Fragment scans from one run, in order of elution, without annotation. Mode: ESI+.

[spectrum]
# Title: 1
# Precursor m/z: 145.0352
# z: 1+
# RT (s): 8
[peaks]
1) 56.9652,3
2) 62.9295,2
3) 84.9598,100
4) 85.9630,3
5) 86.9558,1
6) 97.0076,5
7) 102.9702,20
8) 103.9557,2
9) 104.0084,1
10) 118.9674,1
11) 120.9808,9
12) 121.9661,13
13) 122.0192,62
14) 123.0227,1

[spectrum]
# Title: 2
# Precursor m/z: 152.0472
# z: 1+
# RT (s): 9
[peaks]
1) 58.0656,19
2) 59.0733,28
3) 70.9420,14
4) 84.9597,7
5) 88.0042,4
6) 88.9523,6
7) 92.9497,2
8) 97.0080,2
9) 100.0242,7
10) 101.0252,1
11) 102.0217,2
12) 111.0436,1
13) 111.9684,25
14) 113.9635,5
15) 118.0350,2
16) 125.0028,2
17) 128.0191,14
18) 129.0194,3
19) 129.9788,12
20) 130.0166,2
21) 146.0296,2
22) 152.0472,100

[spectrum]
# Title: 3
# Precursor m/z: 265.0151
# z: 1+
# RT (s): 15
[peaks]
1) 98.9753,2
2) 122.0712,26
3) 134.9986,2
4) 144.0477,6
5) 144.9809,1
6) 158.9965,2
7) 162.0069,1
8) 162.9929,2
9) 172.9779,1
10) 177.0070,1
11) 182.9612,1
12) 190.9886,10
13) 191.9891,1
14) 200.9729,15
15) 201.9740,2
16) 218.9837,100
17) 219.9847,15
18) 241.9994,6
19) 243.0000,1

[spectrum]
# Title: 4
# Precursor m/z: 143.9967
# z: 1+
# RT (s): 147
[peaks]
1) 56.9652,9
2) 62.9294,1
3) 70.0128,12
4) 79.0180,82
5) 84.9598,100
6) 88.0232,39
7) 97.0076,4
8) 97.0285,1
9) 102.9702,23
10) 120.0236,11
11) 120.9808,8
12) 121.9661,9
13) 122.0192,32
14) 143.9969,2

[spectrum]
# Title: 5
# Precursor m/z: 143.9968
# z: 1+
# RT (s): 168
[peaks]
1) 56.9652,10
2) 62.9294,1
3) 70.0128,16
4) 79.0180,100
5) 81.0144,1
6) 84.9598,61
7) 88.0232,47
8) 97.0076,4
9) 97.0284,2
10) 102.9702,13
11) 120.0235,8
12) 120.9808,5
13) 121.9661,9
14) 122.0192,27

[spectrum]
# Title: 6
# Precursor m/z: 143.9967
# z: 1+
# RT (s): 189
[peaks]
1) 56.9652,9
2) 62.9294,1
3) 70.0128,16
4) 79.0180,100
5) 81.0143,1
6) 84.9597,35
7) 88.0231,48
8) 91.0275,1
9) 97.0076,2
10) 97.0284,2
11) 102.9702,7
12) 120.0236,5
13) 120.9808,3
14) 121.9660,8
15) 122.0191,18

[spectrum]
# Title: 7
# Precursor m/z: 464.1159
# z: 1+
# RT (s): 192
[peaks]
1) 70.0654,2
2) 86.0963,2
3) 229.1545,3
4) 236.0583,6
5) 254.0699,15
6) 341.1166,13
7) 359.1279,100
8) 360.1314,8
9) 377.1385,29
10) 378.1422,4
11) 423.0901,1
12) 441.0998,5

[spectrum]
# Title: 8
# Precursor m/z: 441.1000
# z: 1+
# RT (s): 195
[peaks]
1) 70.0654,8
2) 236.0592,6
3) 244.8523,4
4) 254.0697,22
5) 322.8077,4
6) 341.1187,17
7) 359.1286,100
8) 360.1318,8
9) 377.1369,31
10) 434.0717,4

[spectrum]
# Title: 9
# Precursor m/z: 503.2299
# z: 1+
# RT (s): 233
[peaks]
1) 81.0698,4
2) 105.0701,4
3) 119.0859,4
4) 121.1017,4
5) 140.0679,4
6) 169.1013,22
7) 197.1317,5
8) 211.1481,19
9) 223.1489,4
10) 251.1424,4
11) 305.2263,4
12) 309.2207,4
13) 315.2136,5
14) 323.2372,14
15) 333.2206,13
16) 345.1437,4
17) 351.2316,100
18) 352.2339,13
19) 369.2419,62
20) 370.2466,7
21) 387.2527,40
22) 405.2639,18

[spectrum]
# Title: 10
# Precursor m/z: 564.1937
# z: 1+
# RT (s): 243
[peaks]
1) 140.0680,10
2) 175.0304,3
3) 209.1313,3
4) 240.7829,2
5) 289.1131,3
6) 407.1900,25
7) 408.1943,4
8) 412.2866,3
9) 412.8769,3
10) 425.1994,100
11) 426.2028,15
12) 431.3161,3
13) 443.2104,88
14) 444.2137,6
15) 523.1667,55
16) 524.1731,4
17) 535.2233,3
18) 541.1780,22

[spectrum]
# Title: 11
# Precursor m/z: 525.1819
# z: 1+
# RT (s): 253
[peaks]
1) 88.0394,2
2) 116.0342,2
3) 134.0449,8
4) 159.1172,1
5) 353.2472,2
6) 371.2570,4
7) 407.1896,1
8) 409.2049,14
9) 410.2090,1
10) 427.2154,67
11) 428.2193,7
12) 445.2262,100
13) 446.2301,12
14) 463.2357,5
15) 467.1913,2
16) 476.2009,11
17) 476.7012,7
18) 525.1819,30

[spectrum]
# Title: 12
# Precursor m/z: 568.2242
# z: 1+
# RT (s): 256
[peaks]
1) 81.0699,1
2) 107.0854,2
3) 172.9422,2
4) 254.9828,1
5) 393.2099,37
6) 394.2131,4
7) 411.2206,79
8) 412.2235,10
9) 429.2312,56
10) 430.2340,7
11) 447.2417,49
12) 448.2456,7
13) 465.2523,6
14) 491.1759,8
15) 509.1872,18
16) 510.1906,2
17) 527.1981,100
18) 528.2010,14
19) 545.2090,19
20) 546.2127,2
21) 568.2228,2

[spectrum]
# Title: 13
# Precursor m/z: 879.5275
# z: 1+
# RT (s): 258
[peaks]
1) 81.0699,2
2) 95.0854,2
3) 105.0698,2
4) 107.0854,3
5) 119.0854,2
6) 133.1012,2
7) 145.1011,3
8) 147.1167,2
9) 159.1168,3
10) 199.1479,3
11) 213.1636,6
12) 215.1795,2
13) 227.1791,3
14) 241.1949,4
15) 245.1534,3
16) 247.1689,2
17) 319.2416,3
18) 337.2520,5
19) 355.2631,100
20) 356.2664,10
21) 373.2736,56
22) 374.2770,6

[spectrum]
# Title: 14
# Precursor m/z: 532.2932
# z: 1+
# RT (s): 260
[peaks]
1) 53.0002,1
2) 81.0702,2
3) 95.0854,2
4) 101.8651,2
5) 107.0856,2
6) 109.1016,3
7) 142.9385,100
8) 355.2630,4
9) 356.2675,3
10) 413.2647,3
11) 415.3189,13
12) 416.3268,6
13) 417.2378,57
14) 433.2264,2
15) 435.2477,12
16) 487.3342,2
17) 490.3852,3

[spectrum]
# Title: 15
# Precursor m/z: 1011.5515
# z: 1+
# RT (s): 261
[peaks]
1) 89.9669,2
2) 207.0347,2
3) 241.1949,2
4) 288.3020,2
5) 319.2422,3
6) 329.9670,2
7) 355.2630,100
8) 356.2676,11
9) 373.2737,98
10) 374.2775,8
11) 391.2828,8
12) 408.3095,20
13) 426.3192,2
14) 596.8478,2
15) 598.4590,3
16) 665.4654,2

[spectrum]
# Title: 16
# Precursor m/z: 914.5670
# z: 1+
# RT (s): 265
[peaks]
1) 145.1007,1
2) 147.1172,1
3) 159.1171,2
4) 161.1325,1
5) 199.1485,1
6) 213.1633,2
7) 231.1750,3
8) 245.1538,1
9) 247.1691,4
10) 337.2530,3
11) 353.2497,1
12) 355.2629,38
13) 356.2667,4
14) 371.2577,2
15) 373.2737,100
16) 374.2769,13
17) 391.2847,2
18) 408.3121,6

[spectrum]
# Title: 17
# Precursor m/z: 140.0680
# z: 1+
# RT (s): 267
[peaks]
1) 56.9652,53
2) 74.0966,59
3) 74.9757,1
4) 75.1000,2
5) 80.9452,1
6) 97.0283,1
7) 97.9913,3
8) 98.9842,1
9) 100.0245,1
10) 112.0874,1
11) 113.9636,1
12) 114.0890,5
13) 116.0020,2
14) 116.9645,2
15) 116.9732,3
16) 140.0682,100

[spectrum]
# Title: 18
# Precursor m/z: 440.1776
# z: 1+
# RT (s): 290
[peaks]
1) 121.1015,3
2) 221.1510,3
3) 317.1785,43
4) 335.1889,100
5) 336.1918,5
6) 353.1984,24

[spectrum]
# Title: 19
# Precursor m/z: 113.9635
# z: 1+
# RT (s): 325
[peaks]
1) 62.0242,3
2) 70.0653,2
3) 71.0294,100
4) 72.0811,2
5) 72.9373,23
6) 80.0345,23
7) 90.0008,2
8) 90.9477,9
9) 91.0010,7
10) 91.9992,1
11) 96.0807,4
12) 100.0242,4
13) 108.9581,3
14) 113.9635,4

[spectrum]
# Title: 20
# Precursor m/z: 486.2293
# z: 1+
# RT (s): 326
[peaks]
1) 63.0484,2
2) 107.0486,2
3) 165.0183,8
4) 173.8692,2
5) 182.8061,2
6) 183.0287,3
7) 213.0902,2
8) 285.0748,12
9) 286.0785,3
10) 355.1713,10
11) 371.1674,4
12) 373.1843,2
13) 385.1478,3
14) 387.1581,3
15) 409.1795,3
16) 427.1940,8
17) 437.0648,2
18) 445.2035,100
19) 446.2073,17
20) 463.2130,16
21) 468.2188,3
22) 486.2298,3

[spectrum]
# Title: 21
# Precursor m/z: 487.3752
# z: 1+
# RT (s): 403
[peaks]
1) 128.0668,5
2) 139.9239,4
3) 323.0621,5
4) 332.8626,6
5) 487.3775,100

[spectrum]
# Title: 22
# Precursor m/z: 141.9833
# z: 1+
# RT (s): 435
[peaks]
1) 56.9653,9
2) 70.0129,17
3) 72.9374,2
4) 79.0181,100
5) 88.0232,50
6) 97.0285,2
7) 112.0868,1
8) 113.9637,4
9) 118.9673,3
10) 131.9743,2

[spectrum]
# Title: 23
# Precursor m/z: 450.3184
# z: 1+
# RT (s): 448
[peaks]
1) 64.9779,7
2) 80.9479,7
3) 90.9768,27
4) 151.0755,13
5) 153.0550,12
6) 360.3246,35
7) 431.3526,12
8) 450.3203,100

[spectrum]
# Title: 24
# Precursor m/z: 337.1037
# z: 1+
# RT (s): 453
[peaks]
1) 80.9481,42
2) 82.9454,9
3) 90.9770,13
4) 104.0044,6
5) 337.1045,100

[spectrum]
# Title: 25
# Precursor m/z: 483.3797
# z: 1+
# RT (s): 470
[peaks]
1) 64.9779,4
2) 80.9479,6
3) 89.0597,9
4) 90.9764,11
5) 131.0876,5
6) 133.0863,9
7) 312.3759,5
8) 483.3853,100

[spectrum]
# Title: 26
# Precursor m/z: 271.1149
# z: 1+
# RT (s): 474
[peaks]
1) 55.0729,5
2) 57.0702,9
3) 82.9446,5
4) 146.0175,6
5) 182.9215,6
6) 184.8897,8
7) 247.0372,6
8) 271.1146,100

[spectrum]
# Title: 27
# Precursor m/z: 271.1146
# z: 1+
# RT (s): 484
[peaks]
1) 71.0860,9
2) 82.9450,8
3) 135.0035,6
4) 172.0865,6
5) 184.8890,12
6) 248.8699,8
7) 257.7092,8
8) 271.1147,100

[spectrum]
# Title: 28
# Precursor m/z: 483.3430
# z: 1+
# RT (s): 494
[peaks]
1) 60.0304,5
2) 80.9482,9
3) 89.0598,11
4) 111.0717,5
5) 173.0280,6
6) 184.8886,10
7) 195.8484,5
8) 239.0758,6
9) 301.0386,7
10) 356.1497,6
11) 374.9559,6
12) 483.3436,100

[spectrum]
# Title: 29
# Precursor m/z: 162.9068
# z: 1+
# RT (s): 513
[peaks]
1) 57.0705,14
2) 70.0283,15
3) 105.0334,100

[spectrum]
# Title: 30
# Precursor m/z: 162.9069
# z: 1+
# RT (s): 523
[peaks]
1) 85.8718,15
2) 90.9764,19
3) 105.0336,100
4) 116.0707,35

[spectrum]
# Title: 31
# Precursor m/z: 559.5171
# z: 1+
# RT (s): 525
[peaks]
1) 59.0498,6
2) 78.0990,5
3) 80.9479,6
4) 90.9768,10
5) 125.9352,5
6) 181.9884,6
7) 184.8896,12
8) 189.1389,6
9) 330.7298,6
10) 513.4439,7
11) 559.5172,100

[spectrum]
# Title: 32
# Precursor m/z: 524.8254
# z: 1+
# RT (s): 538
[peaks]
1) 60.0423,5
2) 68.8873,5
3) 80.9480,6
4) 89.0596,8
5) 90.9762,7
6) 95.0155,7
7) 133.0870,6
8) 182.9958,6
9) 184.8891,100
10) 252.8757,76
11) 284.0231,7
12) 304.2303,6
13) 320.8642,37

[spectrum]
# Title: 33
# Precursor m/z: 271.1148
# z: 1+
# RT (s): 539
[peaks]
1) 56.9894,3
2) 66.0847,3
3) 71.0860,4
4) 88.9278,4
5) 124.0866,7
6) 135.0025,24
7) 148.0854,4
8) 184.8891,88
9) 185.8895,8
10) 191.1613,4
11) 230.1405,6
12) 258.9052,4
13) 271.1149,100

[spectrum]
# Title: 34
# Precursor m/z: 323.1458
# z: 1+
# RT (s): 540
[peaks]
1) 51.0741,3
2) 107.9663,3
3) 123.0815,4
4) 135.0353,3
5) 186.8876,18
6) 203.9069,3
7) 216.1413,4
8) 236.8780,5
9) 251.1266,12
10) 259.8996,4
11) 297.9383,4
12) 323.1463,100

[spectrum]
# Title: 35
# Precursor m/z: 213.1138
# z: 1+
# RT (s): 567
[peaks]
1) 57.0702,2
2) 60.0449,2
3) 88.0758,4
4) 129.0475,5
5) 130.0861,3
6) 145.0426,4
7) 213.1134,100

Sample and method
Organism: Mus musculus
Mass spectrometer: Q Exactive
Preparation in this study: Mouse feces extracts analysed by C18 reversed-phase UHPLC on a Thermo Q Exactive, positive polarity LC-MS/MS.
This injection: material: feces; genotype: Fpr1 knockout; medium: high-fat diet
Title: SEED - Fpr1
